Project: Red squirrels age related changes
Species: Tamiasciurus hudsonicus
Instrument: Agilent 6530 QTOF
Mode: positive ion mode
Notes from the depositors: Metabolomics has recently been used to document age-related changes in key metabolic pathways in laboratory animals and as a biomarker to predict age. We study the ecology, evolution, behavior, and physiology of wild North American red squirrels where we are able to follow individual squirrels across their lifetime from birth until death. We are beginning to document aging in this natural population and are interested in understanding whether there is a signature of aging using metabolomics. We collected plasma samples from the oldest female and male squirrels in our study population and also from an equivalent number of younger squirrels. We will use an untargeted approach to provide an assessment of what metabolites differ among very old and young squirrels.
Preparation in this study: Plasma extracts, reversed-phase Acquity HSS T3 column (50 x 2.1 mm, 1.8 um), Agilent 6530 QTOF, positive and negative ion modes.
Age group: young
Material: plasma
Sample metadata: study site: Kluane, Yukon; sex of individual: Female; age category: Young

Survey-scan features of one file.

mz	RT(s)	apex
263.127	1006	1.6e4
273.147	1009	1.8e4
175.112	1010	8.2e4
271.132	1013	2.0e4
267.158	1026	1.5e4
300.200	1048	3.3e4
333.169	1049	2.0e4
311.187	1049	1.6e4
195.102	1052	2.9e5
167.070	1052	3.7e4
172.170	1063	1.6e4
291.158	1078	1.8e4
529.314	1081	2.1e4
815.335	1082	5.8e4
815.085	1082	5.4e4
814.836	1082	3.1e4
815.835	1082	2.6e4
239.163	1089	4.5e4
309.204	1090	1.6e4
337.106	1099	4.3e4
239.163	1100	2.6e4
616.178	1108	2.9e4
498.290	1112	1.2e5
538.281	1112	7.4e4
554.247	1112	3.2e4
462.269	1112	2.6e4
533.326	1112	1.7e4
480.279	1113	6.0e4
516.297	1113	2.0e4
437.195	1116	8.8e4
415.213	1116	8.0e4
432.240	1116	3.9e4
302.216	1117	4.3e4
237.148	1127	1.6e4
358.296	1135	2.6e4
223.206	1142	2.2e4
249.183	1142	8.6e4
191.180	1142	3.9e4
209.191	1142	2.7e4
135.117	1142	1.9e4
249.183	1157	7.0e4
191.180	1157	3.0e4
209.191	1158	2.2e4
418.318	1167	4.8e4
331.189	1172	3.3e4
309.207	1172	2.1e4
512.336	1175	1.7e4
303.157	1179	1.6e4
445.332	1182	7.4e4
503.335	1182	5.2e4
331.189	1187	4.3e4
291.196	1187	1.9e4
235.170	1191	2.0e4
481.354	1202	5.9e5
503.336	1202	2.3e5
983.680	1202	1.5e5
565.306	1202	3.0e4
961.697	1202	1.9e4
522.287	1209	1.7e4
464.284	1209	3.7e4
263.163	1215	4.1e4
335.220	1215	1.7e4
225.149	1219	6.1e4
84.960	1219	3.5e4
125.987	1221	9.6e4
337.235	1224	5.1e4
365.137	1238	2.3e4
301.142	1249	1.2e5
279.161	1249	2.8e4
289.156	1252	1.7e4
335.126	1253	5.4e4
339.252	1253	2.6e4
301.142	1258	1.2e5
279.161	1258	2.5e4
515.372	1264	5.5e4
457.368	1264	2.1e4
970.937	1271	2.0e4
970.698	1271	2.6e4
333.204	1275	2.4e4
293.209	1275	2.1e4
356.280	1276	3.5e4
265.178	1277	3.7e4
540.366	1277	1.6e4
339.251	1278	9.3e4
357.204	1278	1.6e4
309.204	1278	2.5e4
141.959	1283	2.3e4
400.342	1285	1.9e4
295.225	1288	2.3e4
269.209	1288	3.2e4
493.360	1293	2.7e4
777.403	1294	2.0e4
313.235	1295	1.8e4
426.358	1295	1.6e4
319.225	1296	4.6e4
279.232	1296	3.1e4
468.309	1299	5.2e4
490.292	1299	2.7e4
125.986	1300	8.9e4
84.960	1300	3.6e4
335.220	1303	2.2e5
295.226	1303	5.5e4
277.216	1303	3.0e4
351.188	1303	1.8e4
313.237	1303	1.6e4
518.325	1303	1.0e5
540.307	1303	6.4e4
429.299	1305	4.0e4
143.960	1306	1.9e4
184.986	1307	1.6e4
309.204	1308	2.5e5
199.169	1308	3.3e4
111.117	1308	1.8e4
319.225	1308	3.4e4
321.241	1310	9.5e4
343.222	1310	1.6e4
380.257	1310	9.4e4
439.310	1310	2.9e4
296.132	1310	1.7e4
281.247	1310	1.6e4
280.159	1311	7.7e4
339.159	1311	6.2e4
239.133	1311	3.5e4
361.236	1311	2.7e4
327.151	1311	2.2e4
337.169	1311	1.9e4
285.138	1311	1.8e4
327.152	1311	1.9e4
385.203	1312	1.1e5
363.221	1312	6.1e4
518.326	1312	8.2e5
540.308	1312	4.5e5
278.640	1312	8.0e4
537.303	1312	2.6e4
482.325	1313	2.4e4
431.315	1313	1.8e4
453.299	1313	1.5e4
373.237	1317	3.5e4
291.196	1317	1.6e4
431.317	1318	2.5e4
125.986	1318	8.3e4
319.226	1318	2.2e4
141.959	1318	1.6e4
84.960	1319	3.4e4
499.376	1319	1.8e4
520.341	1321	1.7e6
542.324	1321	4.9e5
279.648	1321	1.1e5
539.314	1321	4.8e4
288.634	1321	2.2e4
798.978	1321	1.9e4
801.987	1321	1.6e4
544.341	1322	3.5e5
482.326	1322	1.9e5
478.294	1323	1.1e5
566.323	1323	9.5e4
504.307	1323	6.6e4
291.647	1323	2.8e4
568.337	1323	2.6e4
500.276	1323	2.1e4
641.402	1323	4.1e4
382.272	1323	2.0e4
502.294	1324	5.8e4
385.292	1324	2.3e4
143.959	1325	2.5e4
429.319	1326	9.5e4
337.235	1326	8.5e4
184.985	1326	2.2e4
321.241	1326	1.5e5
281.247	1326	3.1e4
468.390	1326	2.5e4
299.257	1326	1.7e4
473.345	1327	1.1e5
512.416	1327	1.8e4
279.647	1327	1.0e5
517.372	1327	5.4e4
288.634	1327	2.4e4
542.323	1328	6.2e5
539.313	1328	7.8e4
798.978	1328	3.7e4
548.300	1328	2.7e4
520.341	1328	3.7e6
544.341	1330	7.3e5
997.626	1330	8.0e4
568.339	1330	4.6e4
283.263	1330	3.3e4
551.314	1330	1.8e4
566.323	1330	9.0e4
323.256	1330	3.8e4
561.397	1330	2.0e4
478.294	1331	2.5e5
502.294	1331	9.8e4
500.276	1331	3.9e4
991.674	1331	9.8e4
527.310	1331	2.4e4
973.626	1331	1.9e4
524.283	1331	1.7e4
526.294	1331	1.7e4
496.341	1332	1.1e6
518.323	1332	2.4e5
267.647	1332	4.3e4
508.340	1333	4.2e4
393.231	1333	2.5e4
530.323	1333	1.8e4
415.213	1334	1.5e5
281.213	1334	3.1e4
410.259	1334	1.8e4
546.357	1335	6.9e4
125.986	1335	7.7e4
84.960	1335	3.0e4
387.252	1336	5.8e4
143.959	1336	3.1e4
184.986	1336	2.6e4
321.241	1336	8.2e4
311.222	1336	4.5e4
363.252	1336	1.8e4
267.648	1337	9.9e4
276.634	1337	1.9e4
570.355	1337	1.7e4
297.148	1337	1.6e4
518.323	1338	6.8e5
515.313	1338	8.8e4
762.978	1338	4.9e4
524.303	1338	3.3e4
765.987	1338	1.7e4
771.965	1338	2.0e4
496.342	1339	3.9e6
991.674	1339	2.4e6
522.357	1340	3.0e5
454.294	1340	3.5e4
540.322	1341	2.4e4
546.358	1342	4.7e5
568.340	1342	1.8e5
292.656	1342	3.2e4
504.313	1342	2.1e4
125.986	1343	6.7e4
570.354	1343	3.5e4
84.960	1343	2.6e4
592.338	1343	2.0e4
511.346	1343	1.6e4
529.349	1344	3.2e4
429.317	1344	1.9e4
385.293	1344	1.6e4
506.361	1344	2.3e4
471.347	1344	2.2e4
528.332	1344	2.1e4
280.655	1345	9.5e4
289.642	1345	3.0e4
541.329	1346	8.0e4
802.001	1346	3.8e4
550.316	1346	3.4e4
810.988	1346	1.6e4
805.008	1346	1.6e4
522.357	1346	3.0e6
544.339	1347	7.3e5
480.310	1347	1.7e5
502.292	1347	3.3e4
354.409	1347	1.9e4
455.353	1348	8.3e4
548.371	1348	2.7e4
473.361	1348	2.6e4
525.837	1348	1.9e4
513.356	1349	2.0e5
518.324	1349	2.2e4
367.191	1350	2.7e4
572.372	1350	2.5e4
594.352	1350	2.3e4
510.357	1351	8.0e5
532.339	1351	5.4e5
274.656	1351	6.0e4
377.267	1352	9.5e4
365.267	1352	3.0e4
529.330	1352	2.6e4
355.284	1352	1.9e4
391.330	1353	1.7e4
482.362	1353	1.0e5
504.344	1353	6.1e4
548.373	1354	3.0e5
570.355	1354	2.3e5
293.663	1354	3.0e4
351.254	1354	1.7e4
279.232	1355	1.0e5
335.152	1355	4.8e4
317.179	1355	4.2e4
323.199	1355	2.1e4
475.338	1355	1.7e4
420.775	1356	2.9e4
546.354	1356	6.0e5
543.343	1356	4.0e4
524.372	1357	1.2e6
281.663	1357	8.0e4
536.370	1357	1.9e4
482.328	1357	3.6e4
415.321	1358	2.7e4
437.304	1358	2.1e4
145.954	1358	1.7e4
508.377	1359	1.4e5
530.359	1359	9.5e4
125.986	1359	6.7e4
143.959	1359	4.5e4
184.985	1359	3.6e4
84.960	1359	2.7e4
353.265	1359	2.6e4
877.722	1359	1.7e4
441.298	1360	5.6e4
269.226	1360	3.4e4
552.832	1361	2.4e4
808.033	1361	1.8e4
311.163	1361	1.6e4
805.024	1361	3.9e4
524.373	1362	3.2e6
290.649	1362	2.4e4
814.011	1363	1.6e4
482.325	1363	8.5e4
543.344	1363	7.6e4
552.331	1363	3.6e4
553.331	1363	2.1e4
504.307	1364	1.7e4
421.783	1365	3.4e4
305.248	1365	3.1e4
546.354	1365	1.3e6
379.283	1365	1.5e5
572.371	1366	3.2e5
550.389	1366	1.7e5
599.436	1366	3.8e4
281.248	1366	2.2e4
337.169	1366	1.0e5
319.196	1366	7.7e4
335.168	1366	1.6e4
325.214	1367	2.0e4
457.334	1368	1.9e4
393.298	1369	2.2e4
466.331	1370	5.7e4
508.377	1370	1.7e4
469.331	1370	3.5e4
538.389	1371	1.5e5
560.370	1371	8.9e4
510.393	1373	1.7e5
469.342	1373	3.7e4
678.470	1373	2.2e4
532.375	1373	2.1e5
395.222	1373	9.6e4
468.346	1373	9.6e4
295.195	1373	4.3e4
732.479	1373	4.0e4
336.221	1373	3.9e4
354.195	1373	2.6e4
490.328	1373	2.5e4
551.434	1373	1.8e4
569.385	1374	8.0e4
585.378	1375	1.3e5
567.370	1377	7.5e4
583.366	1378	3.0e5
362.237	1378	1.9e4
578.413	1378	1.6e4
380.211	1378	9.4e4
321.211	1378	7.7e4
381.296	1378	3.8e4
603.466	1378	3.5e4
875.712	1378	3.2e4
364.208	1378	3.0e4
931.714	1378	2.8e4
546.358	1378	2.7e4
339.186	1378	2.4e4
332.292	1378	2.1e4
378.206	1378	1.6e4
574.385	1379	8.1e4
552.403	1379	1.1e5
293.248	1381	9.1e4
315.230	1381	4.0e4
872.769	1386	1.7e4
365.247	1388	1.1e5
343.263	1388	3.5e4
360.290	1388	2.4e4
413.267	1388	9.6e4
391.286	1388	1.6e4
393.299	1390	1.7e5
371.318	1390	1.8e4
319.264	1390	3.6e5
341.246	1390	1.8e5
179.109	1390	5.0e4
287.237	1390	2.7e4
336.290	1390	2.6e4
445.330	1392	1.2e5
788.547	1392	2.1e4
167.109	1392	6.9e4
187.622	1392	2.1e4
295.264	1393	1.9e5
314.237	1393	3.9e4
369.352	1393	3.3e4
263.237	1393	3.0e4
317.246	1393	2.4e4
397.273	1393	2.0e4
407.251	1394	2.2e4
613.443	1394	1.7e4
423.253	1395	6.9e4
323.227	1395	3.8e4
364.253	1395	2.5e4
585.383	1395	1.6e4
382.227	1395	1.8e4
